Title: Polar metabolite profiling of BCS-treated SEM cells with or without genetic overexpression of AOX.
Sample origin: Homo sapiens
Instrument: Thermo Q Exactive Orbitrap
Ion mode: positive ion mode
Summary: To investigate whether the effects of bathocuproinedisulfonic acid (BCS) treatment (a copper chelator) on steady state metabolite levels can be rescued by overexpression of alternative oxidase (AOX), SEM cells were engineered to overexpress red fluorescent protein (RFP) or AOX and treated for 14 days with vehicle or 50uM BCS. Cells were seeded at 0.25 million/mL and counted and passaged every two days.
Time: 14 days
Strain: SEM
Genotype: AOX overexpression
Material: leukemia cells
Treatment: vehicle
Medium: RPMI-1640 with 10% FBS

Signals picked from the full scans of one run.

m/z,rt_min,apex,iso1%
249.169,3.79,4.5e4,-
239.163,3.79,4.1e4,-
166.086,3.79,3.8e4,-
445.732,3.82,7.2e4,-
368.423,3.82,5.8e4,-
365.205,3.82,5.5e4,-
368.262,3.82,5.0e4,-
165.091,3.82,3.9e4,-
353.323,3.82,3.5e4,-
480.947,3.84,1.4e5,-
209.101,3.84,1.1e5,-
186.148,3.84,5.0e4,-
191.142,3.84,4.3e4,-
174.204,3.84,4.3e4,-
159.112,3.84,3.9e4,-
247.226,3.84,3.8e4,-
135.101,3.87,3.6e5,-
582.022,3.87,8.2e4,-
235.169,3.87,6.0e4,-
294.115,3.87,5.2e4,-
199.027,3.89,5.0e5,8
446.008,3.89,4.4e5,19
446.002,3.89,2.1e5,-
258.079,3.89,9.4e4,-
157.072,3.89,6.8e4,-
143.081,3.89,6.2e4,-
446.035,3.89,6.1e4,-
538.163,3.89,5.3e4,-
537.166,3.89,5.3e4,-
203.062,3.89,4.8e4,-
459.991,3.89,4.1e4,-
186.112,3.89,3.3e4,-
279.179,3.91,5.2e4,-
90.547,3.91,4.6e4,-
871.935,3.91,4.2e4,-
227.164,3.91,3.9e4,-
206.066,3.91,3.6e4,-
331.146,3.94,1.1e5,-
267.195,3.94,5.9e4,-
462.144,3.94,4.2e4,-
119.085,3.96,4.2e4,-
175.082,3.99,3.7e5,-
446.017,3.99,2.1e5,-
428.949,3.99,2.1e5,17
398.974,3.99,1.5e5,-
150.112,3.99,1.1e5,-
115.050,3.99,8.8e4,-
103.050,3.99,8.5e4,-
181.016,3.99,8.0e4,-
277.200,3.99,4.6e4,-
199.133,3.99,4.4e4,-
157.097,4.01,5.1e4,-
172.060,4.04,7.9e4,-
332.148,4.04,4.9e4,-
144.174,4.04,4.4e4,-
227.127,4.04,3.5e4,-
289.054,4.06,7.8e4,-
140.107,4.06,6.9e4,-
482.403,4.06,5.6e4,-
81.044,4.06,5.5e4,-
187.096,4.06,4.8e4,-
133.101,4.06,4.4e4,-
159.149,4.06,4.2e4,-
391.296,4.06,3.4e4,-
177.054,4.09,5.1e4,-
185.164,4.09,3.7e4,-
173.164,4.09,3.2e4,-
197.128,4.11,7.1e4,-
446.218,4.11,6.5e4,-
219.174,4.11,5.3e4,-
384.293,4.11,4.8e4,-
137.045,4.11,4.8e4,-
225.148,4.11,3.3e4,-
841.939,4.13,4.0e5,39
411.942,4.13,2.3e5,-
449.980,4.13,1.2e5,-
393.290,4.13,8.6e4,-
272.185,4.13,6.3e4,-
218.081,4.13,6.3e4,-
171.101,4.13,6.2e4,-
870.938,4.13,5.9e4,-
227.200,4.13,5.2e4,-
165.091,4.13,4.8e4,-
322.293,4.13,4.6e4,-
283.174,4.13,4.4e4,-
291.252,4.13,4.4e4,-
227.102,4.13,4.1e4,-
775.631,4.13,4.0e4,-
175.015,4.13,3.9e4,-
127.075,4.13,3.9e4,-
147.080,4.13,3.9e4,-
493.980,4.13,3.6e4,-
230.247,4.13,3.4e4,-
90.107,4.13,3.3e4,-
816.696,4.13,3.2e4,-
449.967,4.16,4.1e5,-
191.067,4.16,8.4e4,-
328.108,4.16,6.0e4,-
230.174,4.16,5.3e4,-
195.138,4.16,4.9e4,-
232.117,4.16,4.6e4,-
71.085,4.16,4.2e4,-
311.184,4.16,3.4e4,-
74.060,4.18,1.7e5,-
294.226,4.18,5.1e4,-
172.141,4.18,5.1e4,-
203.062,4.18,4.7e4,-
253.154,4.18,4.6e4,-
161.066,4.18,4.5e4,-
153.127,4.18,4.4e4,-
212.149,4.18,4.1e4,-
102.091,4.18,3.8e4,-
445.726,4.21,8.4e4,-
199.096,4.21,4.9e4,-
155.081,4.21,4.1e4,-
204.122,4.21,4.1e4,-
99.055,4.21,4.0e4,-
335.104,4.23,1.4e5,-
492.984,4.23,8.5e4,-
90.546,4.23,5.7e4,-
212.954,4.23,5.1e4,-
177.112,4.23,4.9e4,-
285.205,4.23,4.5e4,-
175.148,4.23,4.0e4,-
531.407,4.23,3.7e4,-
396.959,4.26,1.2e5,-
343.112,4.26,7.2e4,-
832.234,4.26,4.8e4,-
502.003,4.26,4.6e4,-
240.152,4.26,4.1e4,-
87.044,4.26,3.2e4,-
199.983,4.28,2.0e5,-
130.050,4.28,1.5e5,-
382.980,4.28,6.6e4,-
227.163,4.28,5.5e4,-
354.246,4.28,5.5e4,-
287.221,4.28,5.2e4,-
184.112,4.28,5.0e4,-
251.200,4.28,4.3e4,-
310.221,4.28,4.2e4,-
112.039,4.28,3.4e4,-
338.340,4.30,4.0e5,-
414.220,4.30,5.9e4,-
186.076,4.30,4.8e4,-
158.190,4.33,2.1e5,-
143.081,4.33,1.2e5,-
119.085,4.33,4.7e4,-
127.111,4.33,4.6e4,-
248.169,4.33,4.1e4,-
135.116,4.33,3.6e4,-
365.993,4.35,1.3e5,-
292.072,4.38,7.7e4,-
459.991,4.38,4.4e4,-
180.101,4.38,4.2e4,-
355.004,4.38,3.8e4,-
335.005,4.40,1.1e5,-
188.128,4.40,5.6e4,-
272.185,4.40,4.7e4,-
212.100,4.40,4.4e4,-
297.133,4.40,4.3e4,-
285.205,4.40,4.1e4,-
186.149,4.40,3.7e4,-
446.026,4.43,7.6e4,-
356.278,4.43,5.3e4,-
197.117,4.43,5.2e4,-
216.122,4.43,5.0e4,-
365.205,4.43,4.8e4,-
313.174,4.43,4.2e4,-
125.096,4.43,3.6e4,-
137.059,4.45,2.2e5,-
90.108,4.45,8.0e4,-
290.123,4.45,7.2e4,-
90.547,4.45,6.1e4,-
253.179,4.45,5.6e4,-
760.211,4.45,5.0e4,-
211.132,4.45,4.1e4,-
391.296,4.45,3.7e4,-
173.132,4.45,3.4e4,-
117.085,4.48,3.7e5,-
150.000,4.48,9.7e4,-
394.350,4.48,5.7e4,-
203.062,4.48,4.8e4,-
206.066,4.48,3.7e4,-
136.021,4.50,2.0e5,-
140.107,4.50,1.1e5,-
246.113,4.50,6.2e4,-
685.196,4.50,4.0e4,-
144.101,4.50,4.0e4,-
115.123,4.50,3.4e4,-
413.781,4.52,1.1e5,-
414.234,4.52,9.0e4,-
141.113,4.52,9.0e4,-
382.014,4.52,5.3e4,-
197.153,4.52,5.1e4,-
157.085,4.52,4.5e4,-
337.013,4.52,3.8e4,-
107.385,4.52,3.4e4,-
368.262,4.55,5.4e4,-
294.115,4.55,4.8e4,-
179.091,4.55,3.5e4,-
369.000,4.57,1.1e5,-
210.133,4.57,1.1e5,-
247.114,4.57,1.0e5,-
222.122,4.57,6.6e4,-
146.117,4.57,4.9e4,-
218.138,4.60,1.9e5,-
178.072,4.60,5.3e4,-
115.063,4.60,4.9e4,-
281.138,4.60,4.4e4,-
204.123,4.60,3.8e4,-
413.775,4.62,9.9e4,-
165.995,4.62,7.4e4,-
139.111,4.62,6.5e4,-
202.017,4.62,5.5e4,-
90.108,4.65,8.2e4,-
142.122,4.65,5.4e4,-
172.169,4.65,5.0e4,-
774.627,4.65,4.2e4,-
115.086,4.67,9.2e4,-
569.170,4.67,7.8e4,-
90.055,4.67,6.3e4,-
164.143,4.67,5.6e4,-
127.111,4.67,5.5e4,-
422.975,4.67,5.2e4,-
156.138,4.67,4.6e4,-
90.218,4.67,4.0e4,-
165.091,4.67,3.8e4,-
281.098,4.69,2.1e5,-
202.107,4.69,2.1e5,-
339.343,4.69,1.1e5,-
90.547,4.69,6.3e4,-
252.188,4.69,5.2e4,-
71.085,4.69,4.7e4,-
115.111,4.69,4.4e4,-
400.253,4.69,4.0e4,-
213.148,4.69,3.9e4,-
108.044,4.69,3.8e4,-
354.246,4.69,3.2e4,-
384.292,4.69,3.2e4,-
120.065,4.72,1.8e5,-
330.117,4.72,6.5e4,-
123.099,4.72,4.8e4,-
388.251,4.72,4.4e4,-
289.091,4.74,1.3e5,-
362.971,4.74,6.4e4,-
98.984,4.74,5.8e4,-
277.200,4.74,4.5e4,-
150.055,4.74,4.0e4,-
227.127,4.74,3.7e4,-
228.122,4.74,3.5e4,-
294.226,4.77,3.8e4,-
154.086,4.77,3.7e4,-
193.083,4.79,1.3e5,-
184.096,4.79,7.8e4,-
778.963,4.79,6.4e4,-
199.096,4.79,4.0e4,-
350.001,4.82,2.9e5,-
413.772,4.82,1.2e5,-
397.979,4.82,6.4e4,-
167.033,4.82,5.6e4,-
177.112,4.82,4.8e4,-
133.101,4.82,4.3e4,-
227.200,4.82,4.1e4,-
168.065,4.82,4.0e4,-
538.163,4.82,4.0e4,-
149.026,4.82,3.3e4,-
87.044,4.82,3.2e4,-
368.009,4.84,1.7e5,-
245.095,4.84,9.9e4,-
398.008,4.84,7.2e4,-
150.063,4.84,4.7e4,-
229.154,4.84,4.6e4,-
144.102,4.84,3.6e4,-
98.023,4.84,3.2e4,-
125.071,4.87,1.4e5,-
582.022,4.87,8.6e4,-
159.076,4.87,8.3e4,-
406.013,4.87,5.2e4,-
832.235,4.87,4.6e4,-
328.108,4.87,4.0e4,-
158.117,4.89,2.0e5,-
366.984,4.89,1.6e5,-
201.087,4.89,7.6e4,-
414.236,4.89,6.6e4,-
137.065,4.89,3.6e4,-
102.091,4.89,3.4e4,-
89.996,4.91,5.5e5,-
89.995,4.91,1.8e5,-
90.108,4.91,1.7e5,-
241.154,4.91,1.6e5,-
413.942,4.91,8.2e4,-
413.917,4.91,7.9e4,-
90.218,4.91,5.4e4,-
344.225,4.91,4.6e4,-
414.057,4.94,9.3e4,-
414.081,4.94,8.0e4,-
171.101,4.94,5.5e4,-
144.065,4.94,5.4e4,-
403.003,4.94,4.8e4,-
81.044,4.94,3.7e4,-
140.079,4.96,1.2e5,-
122.005,4.96,7.4e4,-
169.018,4.96,5.8e4,-
418.946,4.96,4.9e4,-
168.015,4.96,4.6e4,-
818.922,4.96,4.2e4,-
384.000,4.96,3.2e4,-
414.220,4.99,1.2e5,-
220.112,4.99,8.6e4,-
611.178,4.99,6.2e4,-
121.086,4.99,3.8e4,-
198.112,4.99,3.3e4,-
413.958,5.01,2.3e5,-
148.060,5.01,2.2e5,-
176.104,5.01,1.4e5,-
380.983,5.01,8.8e4,-
166.078,5.01,7.0e4,-
215.138,5.01,5.8e4,-
315.121,5.04,1.3e5,-
175.116,5.04,1.1e5,-
129.109,5.04,9.0e4,-
393.289,5.04,7.0e4,-
414.098,5.04,6.4e4,-
190.086,5.04,6.3e4,-
176.050,5.04,4.8e4,-
109.101,5.04,4.5e4,-
482.402,5.04,3.7e4,-
199.132,5.04,3.5e4,-
83.060,5.06,1.5e5,-
150.000,5.06,1.3e5,-
217.139,5.06,9.2e4,-
252.997,5.06,7.4e4,-
392.982,5.06,6.5e4,-
354.334,5.06,4.8e4,-
358.366,5.06,4.4e4,-
207.112,5.06,3.9e4,-
115.050,5.06,3.9e4,-
179.127,5.06,3.7e4,-
131.049,5.08,1.3e5,-
124.039,5.08,1.1e5,-
125.096,5.08,5.1e4,-
310.221,5.08,4.6e4,-
300.200,5.08,4.5e4,-
140.079,5.11,2.6e5,-
417.995,5.11,2.1e5,-
118.065,5.11,1.4e5,-
413.787,5.11,1.3e5,-
350.985,5.11,1.2e5,-
169.084,5.11,1.2e5,-
178.117,5.11,1.1e5,-
869.935,5.11,1.1e5,-
199.116,5.11,9.5e4,-
103.054,5.11,9.0e4,-
90.547,5.11,5.5e4,-
112.075,5.11,4.6e4,-
116.070,5.11,4.5e4,-
167.083,5.11,4.4e4,-
93.070,5.11,3.2e4,-
111.081,5.13,4.1e5,-
158.089,5.13,2.6e5,-
813.968,5.13,2.6e5,29
396.978,5.13,2.6e5,-
572.081,5.13,2.4e5,-
380.962,5.13,1.6e5,-
562.054,5.13,1.1e5,-
174.106,5.13,1.0e5,-
114.072,5.13,8.3e4,-
778.963,5.13,8.0e4,-
152.107,5.13,6.0e4,-
165.112,5.13,3.7e4,-
183.137,5.13,3.6e4,-
294.115,5.13,3.4e4,-
184.006,5.16,2.4e5,-
98.077,5.16,6.1e4,-
151.061,5.16,4.6e4,-
253.154,5.16,4.6e4,-
413.966,5.18,4.0e5,-
759.213,5.18,7.0e4,-
792.943,5.18,6.6e4,-
141.091,5.18,5.8e4,-
157.086,5.18,5.2e4,-
537.166,5.18,4.7e4,-
211.132,5.18,4.5e4,-
176.175,5.18,4.5e4,-
227.164,5.18,3.5e4,-
418.007,5.21,2.4e5,-
459.973,5.21,7.0e4,-
397.979,5.21,6.8e4,-
338.018,5.21,5.1e4,-
584.019,5.21,5.0e4,-
103.750,5.21,4.8e4,-
144.174,5.21,4.2e4,-
337.011,5.21,4.0e4,-
308.279,5.21,3.5e4,-
110.060,5.21,3.5e4,-
89.996,5.23,4.2e5,-
103.500,5.23,2.1e5,-
414.977,5.23,1.7e5,-
90.108,5.23,1.3e5,-
77.038,5.23,4.3e4,-
